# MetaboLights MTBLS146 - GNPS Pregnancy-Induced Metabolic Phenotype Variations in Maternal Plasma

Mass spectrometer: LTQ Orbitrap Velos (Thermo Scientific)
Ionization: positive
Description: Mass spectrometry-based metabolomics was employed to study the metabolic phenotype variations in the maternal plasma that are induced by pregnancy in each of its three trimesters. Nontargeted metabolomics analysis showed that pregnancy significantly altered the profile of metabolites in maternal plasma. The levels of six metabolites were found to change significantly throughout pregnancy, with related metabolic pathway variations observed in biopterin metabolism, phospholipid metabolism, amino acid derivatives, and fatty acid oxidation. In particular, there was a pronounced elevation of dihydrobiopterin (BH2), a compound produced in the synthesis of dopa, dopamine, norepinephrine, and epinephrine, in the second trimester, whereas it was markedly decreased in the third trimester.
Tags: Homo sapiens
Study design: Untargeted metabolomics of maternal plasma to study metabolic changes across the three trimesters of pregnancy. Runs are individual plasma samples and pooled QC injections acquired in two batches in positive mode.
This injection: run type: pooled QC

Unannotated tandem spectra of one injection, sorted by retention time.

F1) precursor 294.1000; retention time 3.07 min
[132.124,174]; [133.087,65]; [160.090,999]; [161.083,523]; [247.142,78]; [248.168,86]

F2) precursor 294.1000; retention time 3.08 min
[132.097,173]; [133.117,79]; [160.054,999]; [161.059,663]; [247.131,62]; [248.145,92]

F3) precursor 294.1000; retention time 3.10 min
[132.111,184]; [133.106,90]; [160.077,999]; [161.048,708]; [247.130,64]; [248.123,116]

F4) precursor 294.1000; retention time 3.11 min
[132.102,183]; [133.098,66]; [160.090,999]; [161.071,546]; [247.107,73]; [248.159,93]

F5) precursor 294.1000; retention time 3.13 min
[132.121,173]; [133.125,59]; [160.112,999]; [161.069,443]; [247.145,69]; [248.127,69]

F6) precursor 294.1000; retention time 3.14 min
[132.118,172]; [133.102,115]; [160.097,999]; [161.080,829]; [247.187,60]; [248.150,130]

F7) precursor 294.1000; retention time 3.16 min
[132.083,180]; [133.071,85]; [160.055,999]; [161.004,713]; [247.086,57]; [248.144,121]

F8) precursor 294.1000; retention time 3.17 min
[132.098,176]; [133.080,71]; [160.025,999]; [161.061,567]; [247.104,76]; [248.145,85]

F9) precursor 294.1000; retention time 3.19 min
[132.106,176]; [160.104,999]; [161.089,531]; [247.159,91]; [248.163,88]

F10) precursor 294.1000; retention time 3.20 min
[132.091,178]; [133.084,69]; [160.071,999]; [161.061,632]; [247.133,78]; [248.173,100]

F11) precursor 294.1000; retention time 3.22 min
[132.079,172]; [133.078,87]; [160.086,999]; [161.063,707]; [247.093,59]; [248.089,114]

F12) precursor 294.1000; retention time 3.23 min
[132.102,162]; [133.098,75]; [160.076,999]; [161.059,570]; [247.101,69]; [248.125,93]

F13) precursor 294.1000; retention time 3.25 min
[132.091,178]; [133.107,86]; [160.083,999]; [161.079,729]; [247.148,68]; [248.159,125]

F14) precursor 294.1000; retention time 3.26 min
[132.088,178]; [133.126,97]; [160.083,999]; [161.071,706]; [247.141,65]; [248.133,94]

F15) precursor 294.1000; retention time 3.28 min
[132.062,169]; [133.087,85]; [160.087,999]; [161.059,679]; [247.145,63]; [248.140,100]

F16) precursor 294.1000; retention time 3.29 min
[132.112,164]; [133.103,91]; [160.095,999]; [161.096,661]; [247.203,65]; [248.151,108]

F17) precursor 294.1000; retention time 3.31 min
[132.107,179]; [133.123,82]; [160.098,999]; [161.087,704]; [247.157,60]; [248.146,102]

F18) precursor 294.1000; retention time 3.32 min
[132.135,183]; [133.108,88]; [160.084,999]; [161.077,620]; [247.141,80]; [248.130,110]

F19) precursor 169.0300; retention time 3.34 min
[126.072,110]; [141.082,999]; [142.015,46]; [151.154,32]; [152.023,288]

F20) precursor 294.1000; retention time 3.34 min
[132.076,176]; [133.106,99]; [160.054,999]; [161.043,719]; [247.147,57]; [248.113,109]

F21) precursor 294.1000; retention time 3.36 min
[132.112,180]; [133.140,64]; [160.148,999]; [161.087,471]; [247.172,66]; [248.134,71]

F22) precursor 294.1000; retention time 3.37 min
[132.128,166]; [133.149,93]; [160.135,999]; [161.092,762]; [247.162,63]; [248.192,126]

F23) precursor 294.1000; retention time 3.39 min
[132.052,178]; [133.070,96]; [160.064,999]; [161.037,711]; [247.084,60]; [248.135,113]

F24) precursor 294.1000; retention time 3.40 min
[132.086,156]; [133.078,73]; [160.074,999]; [161.061,667]; [247.107,65]; [248.095,88]

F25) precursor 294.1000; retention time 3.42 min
[132.102,170]; [133.092,92]; [160.126,999]; [161.069,726]; [247.153,63]; [248.138,119]

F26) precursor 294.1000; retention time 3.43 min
[132.082,172]; [133.095,97]; [160.107,999]; [161.069,680]; [247.143,59]; [248.145,105]

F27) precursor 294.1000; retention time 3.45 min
[132.103,178]; [133.100,99]; [160.091,999]; [161.073,749]; [247.142,65]; [248.167,111]

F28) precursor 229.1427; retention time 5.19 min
[111.088,71]; [129.104,369]; [142.125,97]; [147.113,468]; [193.134,136]; [211.185,999]

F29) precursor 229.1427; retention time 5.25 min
[111.101,70]; [129.104,382]; [141.116,38]; [142.126,86]; [147.091,414]; [193.089,110]; [211.142,999]

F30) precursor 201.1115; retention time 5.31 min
[111.078,295]; [129.070,983]; [147.081,64]; [153.137,24]; [155.136,21]; [183.101,999]

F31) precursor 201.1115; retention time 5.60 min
[101.138,43]; [111.103,303]; [129.074,992]; [147.107,78]; [153.181,28]; [155.120,26]; [165.107,24]; [183.114,999]

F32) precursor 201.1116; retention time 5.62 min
[101.139,51]; [111.110,310]; [129.079,990]; [147.047,75]; [155.124,22]; [165.094,25]; [183.116,999]

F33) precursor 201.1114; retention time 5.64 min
[101.106,45]; [111.109,318]; [129.086,966]; [147.079,82]; [153.181,22]; [155.031,22]; [157.111,21]; [165.087,22]; [183.068,999]

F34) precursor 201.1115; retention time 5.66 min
[101.096,47]; [111.082,282]; [129.092,986]; [147.116,64]; [153.093,26]; [155.119,26]; [165.076,24]; [183.064,999]

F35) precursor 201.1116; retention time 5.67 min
[101.135,37]; [111.135,274]; [129.103,969]; [147.104,69]; [153.147,23]; [155.087,30]; [165.137,25]; [183.102,999]

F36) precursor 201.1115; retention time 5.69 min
[101.139,45]; [111.101,300]; [129.080,999]; [147.100,86]; [153.184,21]; [155.025,26]; [165.143,21]; [183.109,992]

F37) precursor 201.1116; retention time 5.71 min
[101.113,47]; [111.081,292]; [129.052,999]; [147.097,66]; [153.188,24]; [165.153,21]; [183.097,968]

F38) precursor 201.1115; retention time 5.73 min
[101.119,44]; [111.105,287]; [129.104,986]; [147.076,71]; [153.201,22]; [155.046,25]; [165.204,26]; [183.148,999]

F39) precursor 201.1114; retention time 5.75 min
[101.119,40]; [111.071,288]; [129.078,999]; [147.057,59]; [153.173,28]; [165.124,28]; [183.105,964]

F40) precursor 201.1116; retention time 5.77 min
[101.133,39]; [111.089,274]; [129.088,941]; [147.080,73]; [173.105,22]; [183.114,999]

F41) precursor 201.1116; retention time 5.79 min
[111.078,292]; [129.071,999]; [147.092,83]; [155.067,22]; [165.110,21]; [183.125,946]

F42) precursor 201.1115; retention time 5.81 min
[101.083,50]; [111.078,285]; [129.062,999]; [147.015,68]; [155.022,26]; [165.068,24]; [168.982,20]; [183.088,984]

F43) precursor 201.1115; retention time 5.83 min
[101.109,38]; [111.071,293]; [129.092,978]; [147.164,51]; [165.173,24]; [183.087,999]

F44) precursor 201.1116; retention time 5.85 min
[101.067,37]; [111.063,279]; [129.066,999]; [147.030,81]; [153.078,21]; [155.005,21]; [165.149,22]; [183.096,966]

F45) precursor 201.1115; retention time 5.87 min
[111.108,289]; [129.101,946]; [147.111,79]; [155.047,24]; [165.127,21]; [183.115,999]

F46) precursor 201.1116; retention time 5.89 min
[101.115,40]; [111.092,303]; [129.069,993]; [147.070,74]; [155.042,29]; [165.111,21]; [183.084,999]

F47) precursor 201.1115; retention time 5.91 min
[101.090,47]; [111.092,291]; [129.034,960]; [147.057,76]; [155.137,30]; [165.180,20]; [183.100,999]

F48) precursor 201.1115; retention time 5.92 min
[111.075,305]; [129.064,960]; [147.083,83]; [155.067,35]; [165.140,20]; [183.091,999]

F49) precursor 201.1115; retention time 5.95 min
[101.131,49]; [111.088,296]; [129.060,999]; [147.070,74]; [153.093,22]; [154.999,23]; [165.048,31]; [183.085,982]; [183.809,27]

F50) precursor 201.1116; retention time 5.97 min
[101.101,42]; [111.093,288]; [129.090,999]; [147.108,67]; [155.036,22]; [165.180,24]; [183.088,983]

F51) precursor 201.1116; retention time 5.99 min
[101.102,39]; [111.084,299]; [129.068,990]; [147.113,72]; [155.174,23]; [165.088,27]; [183.106,999]
